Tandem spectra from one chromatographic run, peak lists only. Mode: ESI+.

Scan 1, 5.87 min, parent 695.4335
strong (>30%): 695.433
medium (5-30%): 89.061 117.089 131.110 133.086 283.180 309.277 587.350 692.653 693.465

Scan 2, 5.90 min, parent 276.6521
strong (>30%): 91.053 104.109 112.993 153.087 183.070 184.072 192.955 198.964 210.966 266.954

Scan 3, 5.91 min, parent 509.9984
strong (>30%): 147.115 150.100 238.153 335.192 480.826 487.145 498.491 499.517 507.502 507.774

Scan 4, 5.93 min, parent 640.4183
strong (>30%): 103.076 117.089 133.087 147.100 161.117 221.139 260.155 303.184 309.280 339.275

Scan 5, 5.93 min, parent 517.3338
strong (>30%): 517.333
medium (5-30%): 85.066 103.083 137.094 237.984 270.091 337.282 349.896 429.199 451.090

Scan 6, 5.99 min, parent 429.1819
strong (>30%): 331.213 411.171
medium (5-30%): 225.150 261.176 269.172 287.190 393.157 394.168 412.176 429.183

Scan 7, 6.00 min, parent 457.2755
strong (>30%): 112.075 117.093 159.077 161.122 191.123 220.159 399.175 412.187 440.993 455.118

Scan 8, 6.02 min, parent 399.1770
strong (>30%): 397.288 399.179
medium (5-30%): 142.935 175.109 289.189 292.894 296.295 317.186 355.208 376.155

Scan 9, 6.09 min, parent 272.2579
strong (>30%): 272.255
medium (5-30%): 179.143 227.060 255.235 260.908
weak (<5%): 181.187 227.187

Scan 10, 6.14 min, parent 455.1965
strong (>30%): 437.191 455.198
medium (5-30%): 225.147 243.162 261.172 364.348 375.244 437.292 438.198 453.288

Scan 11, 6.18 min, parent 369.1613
strong (>30%): 190.953 369.160
medium (5-30%): 154.930 164.925 172.942 177.165 208.970 333.146 349.195 367.214

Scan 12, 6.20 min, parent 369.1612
strong (>30%): 190.952 369.159
medium (5-30%): 208.963 225.131 271.193 300.348 338.884 351.146 353.179 367.298

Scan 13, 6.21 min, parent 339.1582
strong (>30%): 339.160
medium (5-30%): 109.101 142.937 160.940 173.136 222.149 287.905 296.305 319.201 325.207

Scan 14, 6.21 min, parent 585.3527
strong (>30%): 227.200 585.357
medium (5-30%): 133.080 272.914 287.192 309.278 310.288 506.315 509.299 574.860

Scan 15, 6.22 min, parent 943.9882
strong (>30%): 943.995
medium (5-30%): 339.145 411.289 525.253 531.257 541.168 575.372 587.120 629.887 925.751

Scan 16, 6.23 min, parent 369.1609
strong (>30%): 161.128 190.951 329.892 349.171 351.196 351.294 367.229 369.163
medium (5-30%): 154.930 333.151

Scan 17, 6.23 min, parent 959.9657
strong (>30%): 219.088 349.219 505.566 525.236 531.268 679.924 956.575 959.962
medium (5-30%): 99.985 615.725

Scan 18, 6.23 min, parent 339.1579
strong (>30%): 339.157
medium (5-30%): 135.122 272.916 273.104 296.292 309.106 322.395 337.098 337.123 337.194

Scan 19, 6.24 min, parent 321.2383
strong (>30%): 321.240
medium (5-30%): 125.097 151.148 199.892 233.916 253.140 285.194 292.921 302.216 302.905

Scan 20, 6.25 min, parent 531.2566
strong (>30%): 531.256
medium (5-30%): 411.311
weak (<5%): 138.146 309.282 427.304 449.276 452.339 507.502 528.246 529.300

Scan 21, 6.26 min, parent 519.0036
strong (>30%): 209.093 239.207 253.216 311.266 395.478 451.506 498.493 507.508 517.307 517.371

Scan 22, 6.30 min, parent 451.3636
strong (>30%): 89.058 107.070 241.052 257.246 355.215 415.179 417.080 428.971 448.745 449.303

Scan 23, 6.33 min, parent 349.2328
strong (>30%): 349.234
medium (5-30%): 234.096 287.181 290.886 303.119 308.909 309.154 333.213 338.233 347.215

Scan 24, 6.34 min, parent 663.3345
strong (>30%): 663.337
medium (5-30%): 543.385
weak (<5%): 97.073 253.218 275.203 349.728 499.357 544.383 660.167 661.385

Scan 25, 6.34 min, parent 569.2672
strong (>30%): 569.267
medium (5-30%): 89.060 117.090 204.147 233.072 445.293 489.310 504.693 533.795 567.352

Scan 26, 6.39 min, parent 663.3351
strong (>30%): 663.336
medium (5-30%): 543.385 544.390
weak (<5%): 184.069 243.122 499.363 561.695 573.830 583.431 612.819

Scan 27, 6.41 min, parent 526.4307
strong (>30%): 131.107 203.165 509.405
medium (5-30%): 149.122 241.219 275.219 293.233 347.284 510.407 526.428

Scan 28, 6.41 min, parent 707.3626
strong (>30%): 707.362
medium (5-30%): 133.088 587.411
weak (<5%): 146.090 227.203 397.248 588.411 605.408 627.468 628.458

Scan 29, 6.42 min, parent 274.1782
strong (>30%): 274.181
medium (5-30%): 106.086 114.967 197.130 202.118 203.058 203.125 210.948 237.096 239.159

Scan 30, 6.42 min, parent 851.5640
strong (>30%): 851.568
medium (5-30%): 175.103 315.189 325.225 393.288 449.220 449.808 793.473 796.466 807.994

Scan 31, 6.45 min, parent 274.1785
strong (>30%): 274.181
medium (5-30%): 201.114 226.223 227.070 228.077 236.924 241.065 246.144 258.878 265.177

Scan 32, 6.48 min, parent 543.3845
strong (>30%): 543.387
medium (5-30%): 133.086 233.071 239.151 520.309 541.322 541.831
weak (<5%): 261.131 403.344 509.304

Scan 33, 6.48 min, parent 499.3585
strong (>30%): 499.363
medium (5-30%): 89.058 133.086 177.114 497.321
weak (<5%): 247.085 283.193 399.307 419.223 476.275

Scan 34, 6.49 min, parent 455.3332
strong (>30%): 455.328
medium (5-30%): 83.088 247.967 330.871 351.879 368.871 415.170 451.199 453.031 453.243

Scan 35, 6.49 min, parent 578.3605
strong (>30%): 227.199
medium (5-30%): 89.059 103.075 133.086 177.108 228.205 229.204 575.413 576.363 578.361

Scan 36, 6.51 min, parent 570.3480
strong (>30%): 227.201 570.346
medium (5-30%): 228.204 289.157 567.878 568.349 568.376
weak (<5%): 377.216 567.344 567.820

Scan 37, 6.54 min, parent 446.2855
strong (>30%): 446.284
medium (5-30%): 86.103 133.087 150.136 167.070 177.108 443.280 443.784 444.286 444.350

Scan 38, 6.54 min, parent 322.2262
strong (>30%): 131.003 136.123 149.011 201.127 267.176 267.953 285.240 294.207 303.188 322.223

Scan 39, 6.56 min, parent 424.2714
strong (>30%): 239.153 424.270
medium (5-30%): 89.059 133.088 135.116 169.185 316.237 329.188 377.213 407.334

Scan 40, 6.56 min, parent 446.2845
strong (>30%): 227.203 444.338
medium (5-30%): 86.062 234.128 253.149 335.243 427.356 439.805 443.338 444.290

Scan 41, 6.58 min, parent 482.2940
strong (>30%): 227.202 482.295
medium (5-30%): 103.075 228.203 465.374 479.289
weak (<5%): 183.176 229.214 479.817 480.332

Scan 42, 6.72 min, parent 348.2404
strong (>30%): 112.028 227.200 237.223 247.121 311.186 311.223 311.260 312.198 329.198 348.237

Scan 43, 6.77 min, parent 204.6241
strong (>30%): 121.103 131.000 149.011 167.025 185.037 193.118 202.125
medium (5-30%): 107.086 142.994 186.996

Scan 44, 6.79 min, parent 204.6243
strong (>30%): 121.098 149.014 167.022 202.129
medium (5-30%): 130.998 135.118 137.012 137.148 161.096 192.089

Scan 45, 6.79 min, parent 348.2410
strong (>30%): 237.215 293.176 311.188 311.264 329.270 348.239
medium (5-30%): 109.105 112.028 149.131 225.218

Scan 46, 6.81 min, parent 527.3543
strong (>30%): 527.356
medium (5-30%): 255.230
weak (<5%): 109.102 133.087 217.185 218.093 227.211 228.206 507.509 525.370

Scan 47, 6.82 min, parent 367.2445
strong (>30%): 367.243
medium (5-30%): 106.084 149.029 201.158 266.852 290.900 320.857 324.326 359.215 365.290

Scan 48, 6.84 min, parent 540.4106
strong (>30%): 227.201 540.415
medium (5-30%): 103.083 145.128 269.245 307.172 349.166 459.212 508.486 523.426

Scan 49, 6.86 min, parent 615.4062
strong (>30%): 615.404
medium (5-30%): 281.250 612.376 612.878 613.381
weak (<5%): 117.091 282.245 415.257 447.270 613.880

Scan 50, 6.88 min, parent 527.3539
strong (>30%): 527.356
medium (5-30%): 133.085 327.204
weak (<5%): 89.058 178.115 327.291 328.200 351.862 509.417 516.492

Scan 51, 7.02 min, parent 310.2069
strong (>30%): 310.209
medium (5-30%): 202.121 274.178
weak (<5%): 182.109 191.073 201.081 201.112 219.125 238.147 276.175

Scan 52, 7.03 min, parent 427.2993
strong (>30%): 427.301
medium (5-30%): 89.062 151.098 255.231 307.208 347.316
weak (<5%): 96.090 329.668 343.206 390.373

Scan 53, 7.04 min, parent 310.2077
strong (>30%): 274.178 310.208
medium (5-30%): 238.151 291.147
weak (<5%): 146.076 193.118 201.076 274.889 275.180 277.151

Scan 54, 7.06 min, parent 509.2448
strong (>30%): 509.248
medium (5-30%): 271.192 287.191 289.217 310.204 315.218 333.236 359.249 403.271 447.290

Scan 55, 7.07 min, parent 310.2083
strong (>30%): 310.210
medium (5-30%): 201.117 202.118 208.134 219.054 238.150 259.124 274.182 291.154 295.142

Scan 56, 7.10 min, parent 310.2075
strong (>30%): 310.208
medium (5-30%): 145.021 174.088 202.123 229.140 237.137 238.147 274.179
weak (<5%): 219.086 259.124

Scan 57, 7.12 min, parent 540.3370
strong (>30%): 255.232 457.350 540.339
medium (5-30%): 103.076 256.235 458.356 459.363 537.332 537.861 538.353

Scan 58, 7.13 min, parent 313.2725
strong (>30%): 310.709 313.270
medium (5-30%): 137.131 147.118 229.193 255.228 288.161 289.166 311.189 311.259

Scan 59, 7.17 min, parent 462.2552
strong (>30%): 444.247 462.257
medium (5-30%): 255.233 283.264 445.250 460.298
weak (<5%): 177.113 260.030 324.324 453.257

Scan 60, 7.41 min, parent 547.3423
strong (>30%): 547.346
medium (5-30%): 145.081 211.089 224.886 252.959 281.248 283.271 402.234 544.383 545.344

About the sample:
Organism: Homo sapiens
Acquired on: maXis
Study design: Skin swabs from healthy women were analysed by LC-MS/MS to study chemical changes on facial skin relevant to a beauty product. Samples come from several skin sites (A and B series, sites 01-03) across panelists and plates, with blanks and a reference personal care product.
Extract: ethanol-water 1:1
Method: C18 reverse phase, ESI positive, maXis
Material: facial skin swab
Clinical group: healthy
Dataset: Shiseido skin samples
MassIVE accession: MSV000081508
